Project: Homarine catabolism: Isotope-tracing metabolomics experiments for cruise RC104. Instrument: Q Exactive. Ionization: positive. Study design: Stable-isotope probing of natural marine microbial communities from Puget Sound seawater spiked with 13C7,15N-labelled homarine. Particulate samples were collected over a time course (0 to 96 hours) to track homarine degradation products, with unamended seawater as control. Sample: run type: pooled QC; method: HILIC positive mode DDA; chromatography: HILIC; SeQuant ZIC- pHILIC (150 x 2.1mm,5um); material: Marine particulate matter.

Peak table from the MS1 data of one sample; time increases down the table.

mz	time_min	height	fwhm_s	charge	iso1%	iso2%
146.081	11.47	1.3e4	12	-	-	-
113.071	11.47	1.2e4	45	-	-	-
188.991	11.47	1.1e4	18	-	-	-
281.999	11.47	8.9e3	8	-	-	-
206.102	11.49	4.0e4	26	-	-	-
132.065	11.49	2.5e4	20	-	-	-
128.018	11.49	2.2e4	15	-	-	-
158.165	11.49	1.6e4	81	-	-	-
120.972	11.49	1.1e4	7	-	-	-
60.058	11.51	5.0e4	76	-	-	-
284.988	11.51	4.6e4	181	-	-	-
74.531	11.51	1.6e4	44	-	-	-
143.019	11.51	1.5e4	15	-	-	-
454.960	11.51	1.5e4	58	-	-	-
182.028	11.51	1.4e4	73	-	-	-
141.139	11.51	1.3e4	12	-	-	-
131.082	11.51	1.3e4	33	-	-	-
200.042	11.53	5.2e4	183	-	-	-
207.073	11.53	5.1e4	190	-	-	-
156.991	11.53	4.1e4	77	-	-	-
129.066	11.53	3.3e4	15	-	-	-
185.026	11.53	3.3e4	55	-	-	-
352.980	11.53	3.3e4	55	-	-	-
303.118	11.53	3.1e4	19	-	-	-
359.138	11.53	2.2e4	15	-	-	-
543.941	11.53	2.0e4	41	-	-	-
125.047	11.53	1.9e4	20	-	-	-
289.000	11.53	1.9e4	24	-	-	-
98.097	11.53	1.8e4	116	-	-	-
280.999	11.53	1.6e4	59	-	-	-
137.056	11.53	1.5e4	66	-	-	-
235.104	11.53	1.3e4	16	-	-	-
83.039	11.53	1.2e4	22	-	-	-
164.028	11.53	1.0e4	11	-	-	-
97.040	11.53	9.2e3	25	-	-	-
122.913	11.53	8.7e3	15	-	-	-
163.033	11.56	3.7e4	125	-	-	-
647.883	11.56	2.1e4	49	-	-	-
189.018	11.56	1.9e4	12	-	-	-
544.938	11.56	1.8e4	44	-	-	-
234.069	11.56	1.7e4	15	-	-	-
498.915	11.56	1.3e4	26	-	-	-
130.134	11.56	1.3e4	27	-	-	-
97.001	11.56	1.1e4	14	-	-	-
127.018	11.56	1.0e4	11	-	-	-
345.941	11.56	1.0e4	12	-	-	-
95.050	11.58	2.6e4	17	-	-	-
73.077	11.58	2.4e4	113	-	-	-
158.986	11.58	2.1e4	15	-	-	-
649.882	11.58	1.9e4	45	-	-	-
315.004	11.58	1.8e4	35	-	-	-
215.089	11.58	1.7e4	12	-	-	-
648.885	11.58	1.7e4	48	-	-	-
626.909	11.58	1.5e4	37	-	-	-
480.940	11.58	1.5e4	47	-	-	-
232.042	11.58	1.4e4	11	-	-	-
101.028	11.58	1.3e4	139	-	-	-
241.022	11.58	1.1e4	18	-	-	-
732.854	11.58	1.1e4	39	-	-	-
396.004	11.58	9.9e3	14	-	-	-
94.053	11.58	8.5e3	16	-	-	-
181.994	11.58	8.0e3	10	-	-	-
195.068	11.60	4.2e4	18	-	-	-
202.107	11.60	4.0e4	21	-	-	-
138.027	11.60	4.0e4	82	-	-	-
164.612	11.60	1.5e4	19	-	-	-
336.326	11.60	9.3e3	11	-	-	-
208.074	11.60	9.2e3	14	-	-	-
199.006	11.63	5.2e4	180	-	-	-
271.008	11.63	4.5e4	117	-	-	-
204.123	11.63	3.5e4	24	-	-	-
183.160	11.63	3.1e4	45	-	-	-
259.008	11.63	1.8e4	29	-	-	-
243.016	11.63	1.5e4	66	-	-	-
139.028	11.63	1.0e4	11	-	-	-
733.852	11.63	9.2e3	44	-	-	-
65.027	11.63	9.1e3	15	-	-	-
438.997	11.65	3.2e4	44	-	-	-
275.123	11.65	1.8e4	12	-	-	-
650.883	11.65	1.4e4	45	-	-	-
134.081	11.65	1.3e4	43	-	-	-
334.089	11.65	1.1e4	10	-	-	-
334.126	11.65	1.0e4	15	-	-	-
290.269	11.65	9.9e3	21	-	-	-
294.979	11.65	9.5e3	15	-	-	-
275.071	11.67	4.0e4	15	-	-	-
501.913	11.67	3.1e4	52	-	-	-
439.994	11.67	2.8e4	55	-	-	-
502.914	11.67	2.2e4	30	-	-	-
126.035	11.67	1.9e4	177	-	-	-
178.082	11.67	1.7e4	59	-	-	-
137.980	11.67	1.3e4	19	-	-	-
313.143	11.67	1.2e4	14	-	-	-
176.025	11.67	1.1e4	14	-	-	-
126.045	11.67	8.6e3	18	-	-	-
165.147	11.67	7.6e3	25	-	-	-
503.911	11.70	1.8e4	47	-	-	-
254.999	11.70	1.5e4	45	-	-	-
162.128	11.70	1.5e4	52	-	-	-
311.966	11.70	1.1e4	34	-	-	-
413.996	11.70	8.8e3	10	-	-	-
628.908	11.72	1.2e4	11	-	-	-
148.073	11.74	3.2e4	18	-	-	-
210.072	11.74	2.6e4	14	-	-	-
171.076	11.74	2.4e4	11	-	-	-
394.006	11.74	1.9e4	40	-	-	-
499.951	11.74	1.6e4	45	-	-	-
131.047	11.74	1.5e4	18	-	-	-
63.064	11.74	1.1e4	15	-	-	-
164.034	11.74	9.2e3	8	-	-	-
115.095	11.74	8.0e3	25	-	-	-
101.071	11.76	3.3e4	17	-	-	-
398.967	11.76	2.6e4	41	-	-	-
152.093	11.76	2.5e4	19	-	-	-
135.067	11.76	1.9e4	15	-	-	-
236.074	11.76	1.5e4	28	-	-	-
228.019	11.76	1.3e4	44	-	-	-
368.958	11.76	1.3e4	51	-	-	-
712.877	11.76	1.2e4	32	-	-	-
127.017	11.76	1.0e4	40	-	-	-
481.940	11.76	7.8e3	14	-	-	-
123.049	11.79	4.2e4	10	-	-	-
414.980	11.79	3.2e4	72	1	45	54
153.090	11.79	3.2e4	19	-	-	-
144.052	11.79	2.3e4	193	-	-	-
136.064	11.79	1.7e4	17	-	-	-
335.134	11.79	1.7e4	18	-	-	-
222.057	11.79	1.7e4	37	-	-	-
91.543	11.79	1.6e4	10	-	-	-
315.999	11.79	1.4e4	47	-	-	-
143.154	11.79	1.4e4	77	-	-	-
226.034	11.79	1.3e4	51	-	-	-
103.087	11.79	1.2e4	53	-	-	-
102.055	11.79	1.2e4	24	-	-	-
216.005	11.79	1.1e4	14	-	-	-
352.259	11.79	1.0e4	15	-	-	-
279.001	11.81	3.1e4	51	-	-	-
500.948	11.81	1.4e4	44	-	-	-
66.035	11.81	1.3e4	150	-	-	-
558.917	11.81	1.3e4	47	-	-	-
100.040	11.81	1.3e4	62	-	-	-
440.995	11.81	1.2e4	10	-	-	-
731.853	11.81	1.1e4	25	-	-	-
504.912	11.81	8.6e3	6	-	-	-
582.920	11.81	7.8e3	11	-	-	-
542.940	11.83	3.1e4	52	-	-	-
223.050	11.83	8.9e3	13	-	-	-
455.961	11.83	7.7e3	15	-	-	-
95.050	11.86	3.7e4	18	-	-	-
98.072	11.86	2.7e4	6	-	-	-
105.045	11.86	2.3e4	100	-	-	-
284.197	11.86	1.8e4	21	-	-	-
175.123	11.86	1.2e4	28	-	-	-
147.008	11.86	9.2e3	19	-	-	-
160.023	11.86	9.1e3	18	-	-	-
200.045	11.86	8.1e3	15	-	-	-
181.163	11.86	7.7e3	14	-	-	-
312.016	11.88	1.3e4	48	-	-	-
247.960	11.88	1.2e4	29	-	-	-
289.984	11.88	1.1e4	36	-	-	-
270.011	11.90	3.8e4	62	-	-	-
157.979	11.90	2.9e4	180	-	-	-
397.971	11.90	2.9e4	56	-	-	-
308.990	11.90	1.7e4	32	-	-	-
316.995	11.90	1.4e4	33	-	-	-
491.223	11.90	1.3e4	14	-	-	-
304.993	11.90	1.0e4	7	-	-	-
123.019	11.90	1.0e4	8	-	-	-
145.001	11.90	9.4e3	10	-	-	-
497.918	11.90	9.2e3	34	-	-	-
190.050	11.90	8.8e3	15	-	-	-
253.952	11.90	8.3e3	22	-	-	-
396.970	11.92	5.8e4	181	-	-	-
224.037	11.92	4.0e4	131	-	-	-
164.612	11.92	1.6e4	14	-	-	-
396.394	11.92	1.4e4	64	-	-	-
201.001	11.92	1.2e4	69	-	-	-
122.688	11.95	2.8e4	45	-	-	-
123.394	11.95	2.5e4	43	-	-	-
142.048	11.95	1.9e4	30	-	-	-
222.024	11.95	1.1e4	43	-	-	-
209.070	11.95	9.5e3	10	-	-	-
498.950	11.97	2.5e4	47	-	-	-
106.038	11.97	1.6e4	135	-	-	-
353.981	11.97	1.5e4	52	-	-	-
198.012	11.97	1.2e4	19	-	-	-
350.017	11.97	1.2e4	45	-	-	-
345.941	11.97	9.8e3	18	-	-	-
202.040	11.97	8.2e3	21	-	-	-
628.908	11.97	7.9e3	14	-	-	-
171.186	11.97	7.6e3	12	-	-	-
319.113	12.00	2.6e4	23	-	-	-
517.891	12.00	1.3e4	26	-	-	-
158.154	12.00	8.0e3	15	-	-	-
73.085	12.02	1.4e4	57	-	-	-
365.105	12.02	1.3e4	23	-	-	-
241.023	12.02	1.2e4	28	-	-	-
603.894	12.02	1.0e4	22	-	-	-
325.113	12.02	1.0e4	15	-	-	-
154.948	12.02	9.6e3	34	-	-	-
178.123	12.02	9.4e3	17	-	-	-
219.989	12.02	9.4e3	26	-	-	-
133.061	12.04	5.7e4	23	-	-	-
209.052	12.04	2.0e4	37	-	-	-
365.093	12.04	1.4e4	18	-	-	-
87.056	12.04	1.1e4	18	-	-	-
525.893	12.04	1.0e4	24	-	-	-
122.913	12.04	9.9e3	25	-	-	-
112.087	12.04	8.2e3	11	-	-	-
104.049	12.04	7.6e3	20	-	-	-
110.072	12.07	1.7e4	31	-	-	-
223.021	12.07	1.4e4	51	-	-	-
125.107	12.07	1.3e4	71	-	-	-
123.055	12.07	1.0e4	17	-	-	-
197.995	12.07	1.0e4	40	-	-	-
133.063	12.07	1.0e4	26	-	-	-
184.037	12.07	7.9e3	10	-	-	-
361.153	12.09	1.5e4	21	-	-	-
95.050	12.11	3.3e4	17	-	-	-
69.034	12.11	1.2e4	14	-	-	-
88.040	12.14	3.4e4	22	-	-	-
266.123	12.14	2.4e4	23	-	-	-
125.047	12.14	1.7e4	79	-	-	-
134.096	12.14	1.0e4	21	-	-	-
498.915	12.14	7.6e3	12	-	-	-
348.070	12.16	1.9e4	28	-	-	-
524.896	12.16	9.6e3	25	-	-	-
130.134	12.16	9.4e3	11	-	-	-
186.185	12.16	9.1e3	19	-	-	-
164.612	12.18	1.4e4	22	-	-	-
101.053	12.18	9.6e3	8	-	-	-
97.040	12.18	9.2e3	29	-	-	-
82.053	12.18	7.8e3	11	-	-	-
136.062	12.20	2.8e4	44	-	-	-
210.059	12.20	7.7e3	15	-	-	-
84.058	12.22	1.9e4	134	-	-	-
240.142	12.22	8.9e3	11	-	-	-
89.108	12.25	2.8e4	180	-	-	-
210.072	12.25	1.7e4	21	-	-	-
80.050	12.25	1.5e4	50	-	-	-
308.116	12.25	1.4e4	16	-	-	-
98.985	12.25	1.3e4	30	-	-	-
190.071	12.25	1.2e4	19	-	-	-
169.047	12.25	1.1e4	47	-	-	-
127.087	12.25	9.8e3	11	-	-	-
192.062	12.25	8.5e3	14	-	-	-
180.062	12.27	4.9e4	21	-	-	-
274.068	12.27	2.4e4	18	-	-	-
115.060	12.27	2.0e4	24	-	-	-
291.028	12.27	1.7e4	22	-	-	-
308.040	12.27	1.5e4	21	-	-	-
223.050	12.27	1.4e4	29	-	-	-
129.066	12.27	1.1e4	11	-	-	-
140.082	12.27	9.6e3	15	-	-	-
145.097	12.27	8.3e3	11	-	-	-
89.055	12.29	4.2e4	21	-	-	-
88.058	12.29	3.9e4	21	-	-	-
135.067	12.29	3.9e4	19	-	-	-
153.071	12.29	3.9e4	21	-	-	-
152.067	12.29	3.6e4	21	-	-	-
85.042	12.29	2.5e4	19	-	-	-
279.059	12.29	2.0e4	16	-	-	-
253.083	12.29	1.5e4	21	-	-	-
117.066	12.29	1.5e4	80	-	-	-
238.032	12.29	1.5e4	16	-	-	-
238.052	12.29	1.4e4	17	-	-	-
317.083	12.29	1.1e4	11	-	-	-
86.084	12.29	1.0e4	32	-	-	-
193.133	12.29	9.5e3	7	-	-	-
182.059	12.29	8.7e3	8	-	-	-
221.088	12.29	7.6e3	15	-	-	-
151.070	12.31	5.8e4	21	-	-	-
292.063	12.31	4.2e4	21	-	-	-
357.026	12.31	2.9e4	22	1	28	32
171.076	12.31	2.4e4	19	-	-	-
213.054	12.31	1.7e4	24	-	-	-
327.037	12.31	1.4e4	24	-	-	-
524.965	12.31	1.2e4	19	-	-	-
128.071	12.31	1.0e4	51	-	-	-
258.096	12.31	1.0e4	11	-	-	-
131.034	12.31	9.8e3	17	-	-	-
257.099	12.31	8.2e3	6	-	-	-
215.088	12.34	1.8e4	49	-	-	-
123.066	12.34	1.5e4	49	-	-	-
350.053	12.34	1.4e4	25	-	-	-
106.069	12.34	1.3e4	18	-	-	-
183.033	12.34	1.3e4	10	-	-	-
85.029	12.34	1.3e4	18	-	-	-
162.984	12.34	1.0e4	62	-	-	-
123.049	12.36	5.1e4	26	-	-	-
143.011	12.36	5.0e4	191	-	-	-
136.064	12.36	4.2e4	19	-	-	-
131.047	12.36	3.9e4	21	-	-	-
152.074	12.36	3.7e4	24	-	-	-
164.080	12.36	2.5e4	23	-	-	-
81.521	12.36	1.8e4	14	-	-	-
415.017	12.36	9.8e3	8	-	-	-
94.052	12.36	8.8e3	23	-	-	-
170.129	12.36	7.7e3	17	-	-	-
229.067	12.39	2.4e4	18	-	-	-
89.071	12.39	1.4e4	75	-	-	-
86.052	12.39	1.3e4	18	-	-	-
188.067	12.39	1.2e4	21	-	-	-
123.015	12.39	1.2e4	26	-	-	-
83.039	12.39	1.1e4	36	-	-	-
212.060	12.39	1.1e4	19	-	-	-
178.123	12.39	1.0e4	24	-	-	-
216.073	12.39	9.7e3	13	-	-	-
89.060	12.39	9.4e3	12	-	-	-
88.052	12.39	8.3e3	7	-	-	-
134.063	12.39	7.9e3	15	-	-	-
227.034	12.41	3.5e4	21	-	-	-
118.061	12.41	1.6e4	7	-	-	-
206.077	12.41	1.1e4	19	-	-	-
107.066	12.41	9.6e3	17	-	-	-
212.057	12.43	1.5e4	24	-	-	-
74.033	12.43	1.5e4	41	-	-	-
528.035	12.43	1.1e4	8	-	-	-
219.047	12.43	9.6e3	46	-	-	-
522.203	12.46	4.0e4	35	-	-	-
95.050	12.46	3.8e4	18	-	-	-
336.052	12.46	2.1e4	22	-	-	-
219.097	12.46	1.3e4	24	-	-	-
168.078	12.46	1.0e4	31	-	-	-
159.008	12.46	9.3e3	44	-	-	-
133.063	12.46	8.6e3	7	-	-	-
162.076	12.48	4.2e4	20	-	-	-
123.394	12.48	2.0e4	14	-	-	-
142.048	12.48	2.0e4	15	-	-	-
341.038	12.48	1.8e4	18	-	-	-
538.197	12.48	1.6e4	18	-	-	-
135.060	12.48	1.0e4	14	-	-	-
293.063	12.48	9.7e3	15	-	-	-
193.133	12.48	9.6e3	12	-	-	-
228.019	12.48	8.8e3	29	-	-	-
341.051	12.48	8.4e3	15	-	-	-
159.076	12.50	5.5e4	18	-	-	-
233.038	12.50	2.8e4	21	-	-	-
163.524	12.50	1.1e4	11	-	-	-
164.028	12.50	8.4e3	55	-	-	-
382.065	12.52	4.1e4	21	-	-	-
120.033	12.52	9.8e3	15	-	-	-
95.050	12.55	3.1e4	10	-	-	-
86.097	12.55	1.7e4	76	-	-	-
141.138	12.55	1.1e4	49	-	-	-
106.053	12.55	1.0e4	20	-	-	-
112.062	12.55	9.5e3	32	-	-	-
202.040	12.55	8.4e3	12	-	-	-
418.952	12.55	8.4e3	14	-	-	-
246.156	12.57	1.8e4	14	-	-	-
700.250	12.57	1.2e4	14	-	-	-
454.960	12.57	1.2e4	111	-	-	-
215.089	12.59	1.8e4	25	-	-	-
99.056	12.59	1.2e4	11	-	-	-
113.071	12.59	1.1e4	24	-	-	-
186.078	12.59	1.1e4	10	-	-	-
226.034	12.59	1.0e4	34	-	-	-
198.997	12.59	7.7e3	26	-	-	-
218.150	12.59	7.6e3	17	-	-	-
123.394	12.62	1.9e4	17	-	-	-
144.065	12.62	1.4e4	21	-	-	-
345.941	12.62	1.3e4	113	-	-	-
115.059	12.64	2.5e4	109	-	-	-
480.939	12.64	1.1e4	28	-	-	-
265.080	12.67	2.4e4	27	-	-	-
412.947	12.67	1.9e4	55	-	-	-
319.115	12.67	1.3e4	10	-	-	-
340.267	12.67	1.2e4	174	-	-	-
392.287	12.67	1.1e4	46	-	-	-
331.011	12.67	8.1e3	14	-	-	-
98.060	12.67	7.5e3	16	-	-	-
140.015	12.69	2.0e4	56	-	-	-
626.909	12.69	9.0e3	17	-	-	-
126.020	12.69	8.6e3	24	-	-	-
139.988	12.69	8.0e3	10	-	-	-
210.058	12.71	9.7e3	24	-	-	-
217.107	12.71	9.2e3	38	-	-	-
330.975	12.71	8.0e3	11	-	-	-
498.914	12.71	7.8e3	35	-	-	-
120.102	12.74	1.1e4	34	-	-	-
355.011	12.74	1.1e4	17	-	-	-
350.016	12.74	1.1e4	75	-	-	-
256.166	12.74	9.5e3	7	-	-	-
685.258	12.74	9.3e3	10	-	-	-
310.988	12.74	8.9e3	31	-	-	-
336.326	12.74	8.8e3	15	-	-	-
89.060	12.74	8.1e3	20	-	-	-
88.040	12.76	1.9e4	23	-	-	-
197.995	12.76	9.4e3	12	-	-	-
115.060	12.78	2.4e4	41	-	-	-
161.128	12.78	1.4e4	23	-	-	-
123.015	12.78	1.4e4	43	-	-	-
280.002	12.78	1.3e4	113	-	-	-
96.045	12.78	8.3e3	71	-	-	-
114.111	12.78	8.3e3	15	-	-	-
324.968	12.78	7.8e3	7	-	-	-
142.002	12.80	2.3e4	104	-	-	-
238.067	12.80	2.2e4	25	-	-	-
453.974	12.80	1.5e4	77	-	-	-
353.981	12.80	1.2e4	27	-	-	-
